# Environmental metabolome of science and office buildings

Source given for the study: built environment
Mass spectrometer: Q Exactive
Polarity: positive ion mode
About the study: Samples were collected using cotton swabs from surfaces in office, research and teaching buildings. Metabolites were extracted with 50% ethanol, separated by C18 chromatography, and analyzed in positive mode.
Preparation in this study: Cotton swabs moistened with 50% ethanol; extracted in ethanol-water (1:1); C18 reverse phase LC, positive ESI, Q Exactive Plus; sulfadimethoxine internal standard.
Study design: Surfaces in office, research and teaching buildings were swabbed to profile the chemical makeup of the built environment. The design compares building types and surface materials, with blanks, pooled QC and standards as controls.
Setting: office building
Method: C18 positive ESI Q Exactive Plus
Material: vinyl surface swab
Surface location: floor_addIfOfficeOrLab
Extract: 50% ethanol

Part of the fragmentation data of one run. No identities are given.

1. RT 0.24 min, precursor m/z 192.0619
1. 128.0190 <100.0>
2. 107.9597 <30.4>
3. 146.0296 <27.7>
4. 169.9599 <10.2>
5. 100.0242 <8.8>
6. 119.0176 <8.6>
7. 151.9494 <8.1>
8. 129.0200 <7.6>
9. 105.9628 <6.9>
10. 151.0350 <6.4>
11. 73.0283 <5.7>
12. 110.0086 <4.5>
13. 118.0347 <4.3>
14. 110.0124 <3.6>
15. 105.0031 <3.5>
16. 137.0280 <3.2>
17. 146.9963 <2.6>
18. 147.0305 <2.4>
19. 86.9925 <2.4>
20. 85.0283 <2.3>
21. 101.0070 <2.0>
22. 98.9752 <2.0>

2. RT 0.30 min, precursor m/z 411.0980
1. 245.0503 <100.0>
2. 185.0291 <15.9>
3. 305.0713 <15.6>
4. 263.0609 <15.4>
5. 291.0556 <14.1>
6. 246.0521 <12.9>
7. 227.0397 <11.2>
8. 143.0187 <10.4>
9. 275.0609 <10.1>
10. 411.0947 <8.3>
11. 365.0923 <8.3>
12. 231.0347 <8.2>
13. 249.0454 <8.1>
14. 161.0291 <7.7>
15. 173.0293 <7.5>
16. 155.0185 <6.6>
17. 189.0240 <5.5>
18. 257.0501 <5.2>
19. 197.0292 <4.9>
20. 167.0186 <4.7>
21. 203.0393 <4.6>
22. 147.0137 <4.5>

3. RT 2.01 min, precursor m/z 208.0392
1. 84.9596 <100.0>
2. 184.9691 <91.2>
3. 143.9966 <70.1>
4. 102.9701 <29.5>
5. 125.9859 <17.2>
6. 120.9807 <15.4>
7. 174.9845 <12.5>
8. 162.0070 <11.9>
9. 177.0543 <8.1>
10. 149.0958 <7.6>
11. 167.9766 <6.2>
12. 149.0596 <6.0>
13. 167.0128 <5.9>
14. 185.9873 <5.7>
15. 55.0181 <5.0>
16. 178.0620 <4.3>
17. 121.0645 <4.2>
18. 185.9697 <4.1>
19. 191.0701 <3.9>
20. 123.0803 <3.7>
21. 157.9923 <3.2>
22. 99.0438 <2.8>

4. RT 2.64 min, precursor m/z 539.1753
1. 539.1747 <100.0>
2. 419.2247 <38.3>
3. 175.0365 <7.8>
4. 181.0494 <7.2>
5. 420.2281 <3.1>
6. 89.0595 <2.0>
7. 239.0857 <1.7>
8. 313.1079 <1.6>
9. 70.0098 <1.0>
10. 459.2160 <0.9>
11. 70.0138 <0.9>

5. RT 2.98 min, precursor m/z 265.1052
1. 249.1116 <100.0>
2. 187.0751 <14.2>
3. 159.0801 <12.9>
4. 249.1463 <9.5>
5. 250.1151 <8.4>
6. 189.0909 <7.2>
7. 204.0779 <5.8>
8. 131.0854 <5.5>
9. 209.1155 <5.1>
10. 219.1012 <4.7>
11. 231.1014 <4.5>
12. 161.0959 <4.4>
13. 99.0439 <4.1>
14. 231.1372 <4.0>
15. 221.1167 <3.4>
16. 191.1064 <3.0>
17. 129.0695 <3.0>
18. 171.0802 <2.9>
19. 189.1268 <2.7>
20. 157.0645 <2.6>
21. 121.1010 <2.5>
22. 149.0960 <2.3>

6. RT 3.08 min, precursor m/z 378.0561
1. 314.0139 <100.0>
2. 290.9980 <15.2>
3. 337.0298 <14.8>
4. 332.0259 <13.6>
5. 296.0029 <11.2>
6. 315.0165 <9.4>
7. 309.0083 <7.6>
8. 272.9866 <2.5>
9. 207.0647 <2.0>

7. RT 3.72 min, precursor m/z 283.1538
1. 265.1430 <100.0>
2. 223.1325 <88.5>
3. 283.1514 <73.0>
4. 99.0440 <62.5>
5. 247.1325 <57.3>
6. 205.1220 <40.0>
7. 101.0597 <32.9>
8. 121.0282 <27.5>
9. 95.0491 <24.5>
10. 137.0959 <20.7>
11. 89.0596 <19.7>
12. 261.0906 <18.0>
13. 97.0648 <16.3>
14. 95.0854 <14.9>
15. 155.1064 <14.5>
16. 71.0491 <14.5>
17. 163.1116 <14.1>
18. 187.1116 <13.5>
19. 109.0649 <13.3>
20. 111.0804 <12.0>
21. 127.1115 <11.6>
22. 243.0806 <11.4>

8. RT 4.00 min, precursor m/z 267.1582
1. 267.1565 <100.0>
2. 249.1479 <34.2>
3. 99.0439 <28.9>
4. 209.1167 <26.1>
5. 231.1376 <19.4>
6. 191.1064 <16.4>
7. 109.0648 <14.8>
8. 224.1069 <14.1>
9. 189.1271 <13.2>
10. 95.0853 <12.7>
11. 167.1062 <12.6>
12. 107.0854 <12.3>
13. 194.0963 <12.0>
14. 93.0697 <12.0>
15. 85.0647 <11.8>
16. 121.1012 <11.2>
17. 145.1009 <10.8>
18. 81.0699 <10.6>
19. 149.0959 <10.2>
20. 135.0801 <10.1>
21. 151.0737 <10.1>
22. 171.1169 <9.8>

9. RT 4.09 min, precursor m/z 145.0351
1. 122.0191 <100.0>
2. 121.9661 <26.5>
3. 145.0352 <19.8>
4. 99.0440 <9.6>
5. 127.0387 <3.9>
6. 97.0075 <3.9>
7. 62.9292 <3.2>
8. 98.0600 <2.7>
9. 71.0491 <2.7>
10. 85.0284 <2.6>

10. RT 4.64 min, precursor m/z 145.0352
1. 122.0191 <100.0>
2. 121.9660 <39.9>
3. 145.0352 <23.7>
4. 99.0440 <10.7>
5. 62.9292 <4.9>
6. 98.0599 <4.7>
7. 97.0075 <4.4>
8. 127.0388 <3.8>
9. 85.0283 <3.4>
10. 71.0492 <3.2>
11. 103.9553 <2.8>
12. 104.0083 <2.6>
13. 98.0965 <2.4>

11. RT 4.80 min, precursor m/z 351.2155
1. 351.2139 <100.0>
2. 333.2051 <16.7>
3. 287.1992 <8.3>
4. 99.0440 <6.7>
5. 315.1946 <6.5>
6. 95.0854 <5.9>
7. 107.0855 <5.4>
8. 85.0647 <5.0>
9. 319.0955 <4.5>
10. 121.1011 <4.2>
11. 93.0698 <4.1>
12. 133.1011 <3.9>
13. 259.2061 <3.9>
14. 109.0649 <3.8>
15. 135.0803 <3.8>
16. 81.0698 <3.8>
17. 109.1011 <3.8>
18. 205.1216 <3.6>
19. 149.0958 <3.5>
20. 241.1948 <3.4>
21. 101.0597 <3.3>
22. 269.1892 <3.3>

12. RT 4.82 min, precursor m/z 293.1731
1. 293.1725 <100.0>
2. 99.0439 <40.9>
3. 123.0414 <37.2>
4. 123.0803 <33.9>
5. 275.1999 <33.2>
6. 93.0697 <32.2>
7. 107.0854 <31.0>
8. 95.0854 <30.2>
9. 111.0803 <26.3>
10. 275.1640 <25.3>
11. 81.0698 <24.5>
12. 99.0804 <23.4>
13. 71.0492 <23.1>
14. 119.0853 <21.4>
15. 149.0959 <21.1>
16. 127.1116 <20.6>
17. 109.1011 <20.5>
18. 133.1011 <20.4>
19. 147.1165 <20.2>
20. 151.1116 <20.2>
21. 109.0646 <18.4>
22. 135.0802 <18.4>
